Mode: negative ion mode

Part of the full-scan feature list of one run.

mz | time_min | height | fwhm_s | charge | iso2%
137.010 | 3.34 | 3.8e1 | 7 | - | -
103.922 | 3.34 | 1.3e1 | 7 | - | -
563.039 | 3.37 | 6.3e1 | 3 | - | -
497.119 | 3.37 | 5.5e1 | 3 | - | -
534.080 | 3.37 | 5.5e1 | 2 | - | -
589.034 | 3.37 | 3.6e1 | 5 | - | -
548.032 | 3.37 | 3.1e1 | 3 | - | -
587.032 | 3.37 | 6.5e1 | 3 | - | -
490.092 | 3.37 | 3.2e1 | 3 | - | -
226.883 | 3.37 | 2.8e1 | 3 | - | -
1025.179 | 3.38 | 7.3e1 | 4 | - | -
1519.285 | 3.38 | 2.9e1 | 3 | - | -
1082.150 | 3.38 | 1.8e1 | 3 | - | -
590.078 | 3.39 | 5.1e1 | 3 | - | -
330.048 | 3.39 | 3.2e1 | 3 | - | -
494.327 | 3.40 | 4.1e1 | 4 | - | -
179.886 | 3.40 | 3.2e1 | 3 | - | -
248.852 | 3.41 | 7.3e1 | 6 | - | -
1436.278 | 3.41 | 3.9e1 | 2 | - | -
973.176 | 3.41 | 3.5e1 | 2 | 1 | -
644.988 | 3.41 | 2.4e1 | 4 | - | -
1091.048 | 3.42 | 6.8e1 | 3 | - | -
1024.176 | 3.42 | 6.7e1 | 5 | - | -
545.030 | 3.42 | 6.1e1 | 5 | - | -
528.020 | 3.42 | 5.6e1 | 3 | - | -
274.995 | 3.42 | 4.6e1 | 5 | - | -
624.153 | 3.42 | 2.4e1 | 3 | - | -
461.039 | 3.42 | 4.2e1 | 4 | - | -
1093.062 | 3.42 | 4.1e1 | 4 | 1 | -
194.930 | 3.42 | 3.2e1 | 4 | - | -
921.101 | 3.42 | 2.2e1 | 4 | - | -
481.054 | 3.43 | 7.4e1 | 4 | - | -
449.860 | 3.43 | 6.3e1 | 3 | - | -
517.994 | 3.43 | 3.9e1 | 3 | - | -
934.086 | 3.43 | 3.4e1 | 3 | - | -
152.899 | 3.43 | 3.2e1 | 5 | - | -
465.055 | 3.43 | 3.1e1 | 4 | - | -
562.072 | 3.43 | 2.5e1 | 7 | - | -
537.194 | 3.44 | 3.8e1 | 4 | - | -
541.984 | 3.44 | 3.3e1 | 2 | - | -
588.023 | 3.44 | 1.3e1 | 4 | - | -
485.030 | 3.46 | 1.7e1 | 4 | - | -
478.094 | 3.47 | 3.4e1 | 3 | - | -
784.150 | 3.48 | 3.8e1 | 10 | - | -
551.182 | 3.49 | 2.3e1 | 4 | - | -
206.975 | 3.49 | 1.7e1 | 6 | - | -
363.114 | 3.49 | 1.6e1 | 2 | - | -
160.043 | 3.50 | 5.8e1 | 3 | 1 | -
509.069 | 3.50 | 5.4e0 | 3 | - | -
267.098 | 3.51 | 1.4e1 | 2 | - | -
179.070 | 3.51 | 1.0e1 | 5 | - | -
146.942 | 3.51 | 9.1e0 | 5 | - | -
1019.368 | 3.52 | 2.6e1 | 4 | - | -
102.952 | 3.52 | 2.1e1 | 10 | - | -
1216.402 | 3.52 | 1.1e1 | 4 | - | -
115.928 | 3.52 | 7.0e0 | 4 | - | -
857.314 | 3.53 | 1.3e1 | 4 | - | -
487.989 | 3.53 | 9.1e0 | 2 | - | -
178.979 | 3.53 | 9.1e0 | 7 | - | -
112.989 | 3.54 | 8.1e0 | 4 | - | -
117.935 | 3.54 | 6.9e0 | 5 | - | -
165.909 | 3.55 | 5.1e0 | 6 | - | -
756.223 | 3.56 | 6.6e1 | 3 | - | -
455.102 | 3.56 | 6.2e1 | 7 | - | -
293.127 | 3.56 | 5.0e1 | 2 | - | -
385.121 | 3.56 | 3.0e1 | 4 | - | -
817.251 | 3.56 | 1.2e1 | 2 | - | -
103.924 | 3.56 | 1.2e1 | 10 | - | -
554.019 | 3.56 | 7.1e0 | 7 | - | -
449.197 | 3.58 | 2.2e1 | 4 | - | -
497.039 | 3.61 | 7.1e0 | 5 | - | -
206.982 | 3.62 | 1.9e1 | 6 | - | -
591.036 | 3.65 | 1.5e1 | 4 | - | -
152.899 | 3.65 | 5.1e0 | 5 | - | -
183.018 | 3.67 | 1.5e1 | 11 | - | -
521.204 | 3.68 | 6.7e1 | 3 | - | -
784.163 | 3.68 | 2.4e1 | 5 | - | -
683.259 | 3.69 | 6.4e1 | 2 | 1 | -
385.120 | 3.69 | 2.8e1 | 5 | - | -
737.190 | 3.69 | 1.7e1 | 2 | - | -
845.318 | 3.69 | 5.9e0 | 6 | - | -
338.119 | 3.70 | 4.2e1 | 3 | - | -
736.160 | 3.70 | 1.9e1 | 3 | - | -
451.055 | 3.70 | 1.8e1 | 4 | - | -
607.026 | 3.71 | 2.5e1 | 2 | - | -
218.873 | 3.71 | 7.1e0 | 5 | - | -
1383.465 | 3.71 | 6.1e0 | 3 | - | -
146.938 | 3.72 | 1.4e1 | 12 | - | -
178.848 | 3.73 | 9.3e0 | 4 | - | -
103.922 | 3.74 | 1.2e1 | 3 | - | -
792.123 | 3.75 | 7.1e1 | 3 | - | -
857.143 | 3.75 | 5.9e1 | 3 | - | -
593.158 | 3.75 | 3.1e1 | 5 | - | -
785.170 | 3.75 | 1.3e1 | 5 | - | -
611.162 | 3.75 | 6.1e0 | 8 | - | -
113.029 | 3.76 | 1.2e1 | 3 | - | -
892.076 | 3.76 | 1.1e1 | 4 | - | -
855.136 | 3.76 | 9.1e0 | 3 | - | -
206.975 | 3.80 | 1.3e1 | 4 | - | -
452.058 | 3.81 | 6.1e1 | 3 | - | -
102.951 | 3.81 | 2.5e1 | 10 | - | -
811.308 | 3.81 | 5.9e1 | 5 | - | -
195.070 | 3.81 | 9.1e0 | 4 | - | -
310.101 | 3.82 | 4.9e1 | 3 | - | -
468.091 | 3.82 | 3.7e1 | 3 | - | -
860.133 | 3.83 | 7.5e1 | 4 | 1 | -
422.065 | 3.83 | 6.7e1 | 2 | - | -
629.951 | 3.83 | 3.1e1 | 4 | - | -
528.038 | 3.84 | 6.6e1 | 4 | - | -
179.072 | 3.84 | 6.5e1 | 3 | - | -
607.167 | 3.84 | 6.1e1 | 5 | - | -
116.932 | 3.84 | 4.8e1 | 22 | - | -
453.106 | 3.84 | 4.7e1 | 3 | - | -
535.040 | 3.84 | 3.7e1 | 3 | - | -
863.137 | 3.84 | 3.3e1 | 3 | - | -
296.098 | 3.84 | 1.9e1 | 4 | - | -
115.922 | 3.84 | 1.4e1 | 4 | - | -
221.087 | 3.85 | 6.8e1 | 4 | - | -
526.044 | 3.85 | 6.6e1 | 4 | - | -
1208.293 | 3.85 | 5.9e1 | 3 | - | -
421.097 | 3.85 | 5.7e1 | 3 | - | -
191.036 | 3.85 | 5.5e1 | 4 | - | -
502.081 | 3.85 | 4.9e1 | 3 | - | -
970.084 | 3.85 | 4.9e1 | 4 | - | -
869.181 | 3.85 | 4.7e1 | 3 | - | -
823.153 | 3.85 | 4.2e1 | 4 | - | -
991.238 | 3.85 | 3.6e1 | 4 | - | -
866.158 | 3.85 | 3.5e1 | 4 | 1 | -
600.081 | 3.85 | 3.2e1 | 3 | - | -
840.156 | 3.85 | 2.7e1 | 3 | - | -
117.931 | 3.85 | 1.0e1 | 7 | - | -
607.176 | 3.86 | 6.8e1 | 4 | - | -
923.118 | 3.86 | 4.1e1 | 4 | - | -
484.039 | 3.86 | 4.1e1 | 6 | - | -
305.972 | 3.86 | 2.9e1 | 4 | - | -
631.965 | 3.86 | 2.4e1 | 3 | - | -
581.191 | 3.86 | 3.9e1 | 3 | - | -
920.142 | 3.86 | 1.8e1 | 4 | - | -
494.103 | 3.87 | 4.4e1 | 5 | - | -
469.161 | 3.88 | 4.0e1 | 3 | - | -
537.194 | 3.89 | 1.5e1 | 3 | - | -
486.115 | 3.89 | 1.4e1 | 6 | - | -
756.201 | 3.90 | 1.5e1 | 3 | - | -
399.165 | 3.92 | 3.5e1 | 2 | - | -
137.012 | 3.94 | 4.6e1 | 43 | - | -
527.058 | 3.94 | 2.8e1 | 4 | - | -
534.986 | 3.94 | 1.6e1 | 3 | - | -
541.048 | 3.94 | 1.6e1 | 3 | - | -
496.059 | 3.94 | 1.4e1 | 2 | - | -
873.173 | 3.95 | 7.6e1 | 4 | 1 | 84
483.065 | 3.95 | 7.4e1 | 5 | - | -
576.995 | 3.95 | 6.8e1 | 2 | - | -
448.061 | 3.95 | 1.8e1 | 6 | - | -
579.980 | 3.95 | 1.5e1 | 4 | - | -
861.181 | 3.96 | 4.2e1 | 3 | - | -
650.106 | 3.97 | 3.9e1 | 3 | - | -
1029.242 | 3.97 | 3.1e1 | 3 | - | -
503.033 | 3.97 | 7.1e0 | 5 | - | -
390.137 | 3.97 | 3.5e1 | 3 | - | -
164.050 | 3.98 | 3.8e1 | 3 | - | -
755.195 | 3.98 | 1.3e1 | 3 | - | -
550.097 | 3.99 | 3.1e1 | 7 | - | -
121.035 | 3.99 | 2.8e1 | 4 | - | -
708.061 | 3.99 | 2.7e1 | 2 | - | -
441.044 | 3.99 | 1.7e1 | 3 | - | -
711.095 | 3.99 | 1.3e1 | 4 | - | -
769.233 | 4.00 | 2.9e1 | 7 | - | -
770.214 | 4.00 | 2.2e1 | 5 | - | -
209.052 | 4.00 | 2.1e1 | 3 | - | -
1255.372 | 4.00 | 1.0e1 | 5 | - | -
781.217 | 4.01 | 1.6e1 | 4 | - | -
617.261 | 4.02 | 3.1e1 | 3 | - | -
721.117 | 4.02 | 1.8e1 | 3 | - | -
223.137 | 4.03 | 6.6e1 | 3 | - | -
161.048 | 4.03 | 4.6e1 | 3 | - | -
842.308 | 4.03 | 3.5e1 | 4 | - | -
486.126 | 4.03 | 5.6e1 | 3 | - | -
532.124 | 4.03 | 3.1e1 | 4 | - | -
113.026 | 4.03 | 8.1e0 | 3 | - | -
178.845 | 4.03 | 7.1e0 | 4 | - | -
650.099 | 4.04 | 4.2e1 | 5 | - | -
829.314 | 4.04 | 1.7e1 | 2 | - | -
553.189 | 4.04 | 8.1e0 | 6 | - | -
651.084 | 4.05 | 2.0e1 | 3 | - | -
879.322 | 4.07 | 3.3e1 | 5 | - | -
146.941 | 4.07 | 1.5e1 | 4 | - | -
812.307 | 4.07 | 1.0e1 | 6 | - | -
461.141 | 4.08 | 3.4e1 | 3 | - | -
747.246 | 4.08 | 2.9e1 | 7 | - | -
102.950 | 4.08 | 2.5e1 | 15 | - | -
385.121 | 4.08 | 4.2e1 | 3 | - | -
114.949 | 4.08 | 5.1e0 | 4 | - | -
183.015 | 4.09 | 1.6e1 | 4 | - | -
206.974 | 4.10 | 1.8e1 | 6 | - | -
190.925 | 4.10 | 5.1e0 | 4 | - | -
146.947 | 4.11 | 1.4e1 | 5 | - | -
164.902 | 4.11 | 8.1e0 | 3 | - | -
115.926 | 4.12 | 1.2e1 | 10 | - | -
929.368 | 4.13 | 5.1e0 | 4 | - | -
477.058 | 4.14 | 2.8e1 | 7 | - | -
115.921 | 4.14 | 1.0e1 | 4 | - | -
481.061 | 4.14 | 1.5e1 | 3 | - | -
828.309 | 4.14 | 6.1e0 | 5 | - | -
709.241 | 4.15 | 7.1e0 | 5 | - | -
826.250 | 4.16 | 6.1e1 | 3 | - | -
433.207 | 4.16 | 3.8e1 | 4 | - | -
1003.369 | 4.16 | 3.3e1 | 3 | - | -
567.137 | 4.16 | 1.6e1 | 4 | - | -
205.052 | 4.17 | 9.6e0 | 8 | - | -
667.188 | 4.18 | 3.2e1 | 4 | - | -
103.922 | 4.18 | 1.7e1 | 12 | - | -
369.080 | 4.19 | 2.1e1 | 4 | - | -
514.057 | 4.19 | 1.0e1 | 5 | - | -
659.129 | 4.21 | 6.2e1 | 4 | - | -
209.049 | 4.21 | 5.8e1 | 4 | - | -
551.183 | 4.22 | 5.2e1 | 3 | - | -
740.230 | 4.22 | 3.2e1 | 3 | - | -
149.030 | 4.22 | 2.1e1 | 3 | - | -
115.005 | 4.22 | 1.7e1 | 3 | - | -
660.144 | 4.22 | 1.3e1 | 2 | - | -
164.047 | 4.22 | 1.2e1 | 3 | - | -
769.206 | 4.23 | 4.2e1 | 5 | - | -
102.953 | 4.23 | 2.1e1 | 4 | - | -
146.941 | 4.24 | 1.6e1 | 4 | - | -
390.114 | 4.25 | 1.3e1 | 3 | - | -
690.057 | 4.25 | 1.3e1 | 4 | - | -
778.267 | 4.25 | 1.3e1 | 4 | - | -
518.171 | 4.26 | 5.1e1 | 3 | - | -
389.128 | 4.26 | 4.9e1 | 4 | - | -
605.106 | 4.26 | 7.1e0 | 4 | - | -
322.099 | 4.27 | 3.7e1 | 4 | - | -
691.116 | 4.27 | 3.6e1 | 4 | - | -
777.253 | 4.27 | 3.2e1 | 3 | - | -
662.206 | 4.27 | 3.0e1 | 3 | - | -
681.144 | 4.27 | 2.2e1 | 5 | - | -
183.019 | 4.28 | 1.6e1 | 6 | - | -
968.194 | 4.29 | 5.3e1 | 4 | 1 | -
536.966 | 4.29 | 2.2e1 | 3 | - | -
681.126 | 4.29 | 1.8e1 | 6 | - | -
337.045 | 4.29 | 1.4e1 | 2 | - | -
117.932 | 4.29 | 1.2e1 | 4 | - | -
668.204 | 4.29 | 1.0e1 | 4 | - | -
335.050 | 4.30 | 4.2e1 | 3 | - | -
183.022 | 4.30 | 1.4e1 | 4 | - | -
115.925 | 4.30 | 1.2e1 | 6 | - | -
460.138 | 4.30 | 4.8e1 | 5 | - | -
100.935 | 4.31 | 8.8e0 | 4 | - | -
1359.367 | 4.32 | 3.4e1 | 4 | - | -
657.172 | 4.32 | 1.4e1 | 4 | - | -
582.190 | 4.33 | 2.5e1 | 5 | - | -
797.306 | 4.33 | 8.1e0 | 5 | - | -
162.986 | 4.34 | 1.4e1 | 8 | - | -
112.990 | 4.34 | 5.1e0 | 4 | - | -
518.166 | 4.35 | 4.7e1 | 3 | - | -
623.161 | 4.35 | 4.4e1 | 4 | - | -
206.977 | 4.36 | 1.6e1 | 12 | - | -
145.931 | 4.36 | 1.3e1 | 6 | - | -
115.928 | 4.36 | 8.1e0 | 7 | - | -
186.115 | 4.36 | 3.1e1 | 3 | - | -
102.951 | 4.36 | 2.4e1 | 10 | - | -
146.947 | 4.36 | 1.1e1 | 3 | - | -
101.950 | 4.36 | 7.7e0 | 4 | - | -
807.142 | 4.36 | 7.1e0 | 3 | - | -
739.211 | 4.37 | 7.3e1 | 5 | - | -
943.347 | 4.37 | 3.7e1 | 4 | - | -
178.979 | 4.37 | 1.3e1 | 5 | - | -
826.269 | 4.37 | 1.0e1 | 4 | - | -
827.311 | 4.37 | 6.1e0 | 4 | - | -
530.113 | 4.39 | 5.5e1 | 3 | - | -
431.198 | 4.39 | 3.8e1 | 3 | - | -
118.993 | 4.39 | 8.7e0 | 8 | - | -
117.932 | 4.39 | 8.1e0 | 5 | - | -
179.059 | 4.40 | 1.8e1 | 3 | - | -
112.982 | 4.40 | 7.1e0 | 5 | - | -
697.205 | 4.41 | 5.0e1 | 3 | - | -
361.171 | 4.41 | 3.2e1 | 4 | - | -
161.051 | 4.41 | 9.5e0 | 3 | - | -
112.991 | 4.41 | 8.1e0 | 5 | - | -
564.145 | 4.41 | 6.1e0 | 7 | - | -
567.052 | 4.41 | 5.1e0 | 4 | - | -
494.097 | 4.41 | 3.6e1 | 4 | - | -
583.096 | 4.41 | 3.1e1 | 3 | - | -
777.257 | 4.43 | 1.8e1 | 4 | - | -
223.059 | 4.44 | 1.6e1 | 3 | - | -
811.294 | 4.44 | 1.1e1 | 4 | - | -
739.222 | 4.45 | 5.7e1 | 4 | 1 | -
740.216 | 4.45 | 3.5e1 | 4 | - | -
359.157 | 4.45 | 3.2e1 | 4 | - | -
473.221 | 4.45 | 7.1e0 | 5 | - | -
829.312 | 4.47 | 3.5e1 | 4 | - | -
427.201 | 4.47 | 2.0e1 | 3 | - | -
617.275 | 4.48 | 2.0e1 | 3 | - | -
814.331 | 4.49 | 3.5e1 | 4 | - | -
134.991 | 4.49 | 1.2e1 | 6 | - | -
137.012 | 4.51 | 4.6e1 | 40 | - | -
385.151 | 4.52 | 4.1e1 | 3 | - | -
519.032 | 4.52 | 3.5e1 | 4 | - | -
960.150 | 4.52 | 2.4e1 | 3 | - | -
557.022 | 4.53 | 7.3e1 | 3 | - | -
1013.052 | 4.53 | 6.2e1 | 3 | - | -
463.054 | 4.53 | 4.4e1 | 5 | - | -
493.068 | 4.53 | 4.3e1 | 4 | - | -
152.903 | 4.53 | 3.9e1 | 3 | - | -
1487.128 | 4.53 | 3.2e1 | 3 | - | -
580.990 | 4.53 | 2.3e1 | 2 | - | -
345.912 | 4.53 | 2.1e1 | 4 | - | -
184.872 | 4.53 | 1.2e1 | 4 | - | -
100.935 | 4.53 | 1.1e1 | 8 | - | -
1028.250 | 4.53 | 1.1e1 | 4 | - | -
957.152 | 4.54 | 6.5e1 | 4 | - | -
529.984 | 4.54 | 6.1e1 | 3 | - | -
284.001 | 4.54 | 5.6e1 | 4 | - | -
445.040 | 4.54 | 5.4e1 | 3 | - | -
532.993 | 4.54 | 4.9e1 | 4 | - | -
332.019 | 4.54 | 4.7e1 | 4 | - | -
259.017 | 4.54 | 4.3e1 | 4 | - | -
285.006 | 4.54 | 3.4e1 | 5 | - | -
480.575 | 4.54 | 3.2e1 | 4 | - | -
476.822 | 4.54 | 2.1e1 | 5 | - | -
183.018 | 4.54 | 1.8e1 | 11 | - | -
117.937 | 4.54 | 8.0e0 | 7 | - | -
525.053 | 4.55 | 7.4e1 | 4 | - | -
981.096 | 4.55 | 3.4e1 | 3 | - | -
226.881 | 4.55 | 2.3e1 | 4 | - | -
572.989 | 4.55 | 1.9e1 | 3 | - | -
692.904 | 4.55 | 1.8e1 | 4 | - | -
467.074 | 4.55 | 1.7e1 | 4 | - | -
739.214 | 4.56 | 4.0e1 | 5 | - | -
531.124 | 4.57 | 6.6e1 | 3 | - | -
824.293 | 4.57 | 3.4e1 | 2 | - | -
754.226 | 4.57 | 2.1e1 | 3 | - | -
581.196 | 4.58 | 3.7e1 | 3 | - | -
753.243 | 4.60 | 2.7e1 | 4 | - | -
115.922 | 4.61 | 1.8e1 | 15 | - | -
666.031 | 4.61 | 1.8e1 | 3 | - | -
702.037 | 4.61 | 1.3e1 | 4 | - | -
665.143 | 4.62 | 7.0e1 | 2 | - | -
645.153 | 4.62 | 6.6e1 | 4 | - | -
630.071 | 4.62 | 5.2e1 | 4 | - | -
1157.325 | 4.62 | 4.3e1 | 2 | - | -
693.114 | 4.62 | 3.2e1 | 5 | - | -
674.091 | 4.62 | 3.2e1 | 4 | - | -
681.107 | 4.62 | 3.2e1 | 4 | - | -
729.056 | 4.62 | 2.8e1 | 4 | - | -
673.102 | 4.62 | 1.1e1 | 5 | - | -
640.155 | 4.63 | 6.9e1 | 4 | - | -
695.105 | 4.63 | 3.0e1 | 3 | - | -
719.064 | 4.63 | 1.9e1 | 5 | - | -
720.088 | 4.63 | 1.7e1 | 3 | - | -
656.202 | 4.63 | 1.6e1 | 4 | - | -
779.038 | 4.63 | 1.2e1 | 3 | - | -
494.103 | 4.63 | 1.0e1 | 5 | - | -
100.941 | 4.63 | 7.1e0 | 4 | - | -
668.045 | 4.64 | 1.4e1 | 3 | - | -
907.286 | 4.64 | 1.2e1 | 5 | - | -
727.084 | 4.64 | 1.0e1 | 3 | - | -
975.388 | 4.65 | 2.6e1 | 5 | - | -
385.121 | 4.66 | 7.4e1 | 3 | - | -
427.202 | 4.66 | 4.2e1 | 4 | - | -
633.274 | 4.66 | 3.8e1 | 3 | - | -
795.316 | 4.66 | 1.6e1 | 8 | - | -
102.951 | 4.67 | 2.7e1 | 17 | - | -
145.932 | 4.67 | 1.4e1 | 5 | - | -
153.095 | 4.67 | 1.3e1 | 3 | - | -
218.875 | 4.67 | 7.1e0 | 5 | - | -
492.104 | 4.68 | 4.0e1 | 7 | - | -
183.020 | 4.68 | 1.6e1 | 6 | - | -
229.022 | 4.68 | 1.0e1 | 6 | - | -
387.102 | 4.68 | 5.9e0 | 4 | - | -
538.144 | 4.68 | 5.1e0 | 4 | - | -
607.177 | 4.68 | 5.1e1 | 3 | - | -
103.924 | 4.68 | 1.1e1 | 11 | - | -
620.127 | 4.69 | 5.7e1 | 4 | - | -
178.979 | 4.69 | 1.1e1 | 7 | - | -
359.153 | 4.70 | 7.5e1 | 3 | - | -
419.136 | 4.70 | 1.7e1 | 5 | - | -
360.149 | 4.70 | 1.5e1 | 5 | - | -
609.173 | 4.72 | 2.8e1 | 3 | - | -
431.195 | 4.73 | 1.1e1 | 5 | - | -
535.174 | 4.73 | 1.0e1 | 3 | - | -
134.995 | 4.74 | 1.2e1 | 8 | - | -
118.995 | 4.74 | 1.1e1 | 11 | - | -
369.036 | 4.74 | 3.2e1 | 5 | - | -
101.027 | 4.74 | 1.3e1 | 4 | - | -
480.070 | 4.75 | 1.5e1 | 5 | - | -
161.048 | 4.76 | 2.5e1 | 4 | - | -
397.156 | 4.76 | 1.6e1 | 2 | - | -
717.283 | 4.77 | 7.4e1 | 8 | - | -
585.201 | 4.77 | 6.2e1 | 5 | - | -
555.227 | 4.77 | 2.8e1 | 4 | - | -
146.947 | 4.78 | 1.6e1 | 7 | - | -
190.929 | 4.78 | 1.0e1 | 6 | - | -
433.210 | 4.79 | 1.7e1 | 3 | - | -
632.087 | 4.79 | 5.2e1 | 4 | - | -
371.120 | 4.79 | 3.9e1 | 4 | - | -
476.154 | 4.79 | 1.1e1 | 5 | - | -
112.987 | 4.79 | 8.4e0 | 9 | - | -
562.067 | 4.80 | 7.1e1 | 4 | - | -
600.111 | 4.80 | 1.2e1 | 4 | - | -
463.150 | 4.81 | 5.7e1 | 3 | - | -
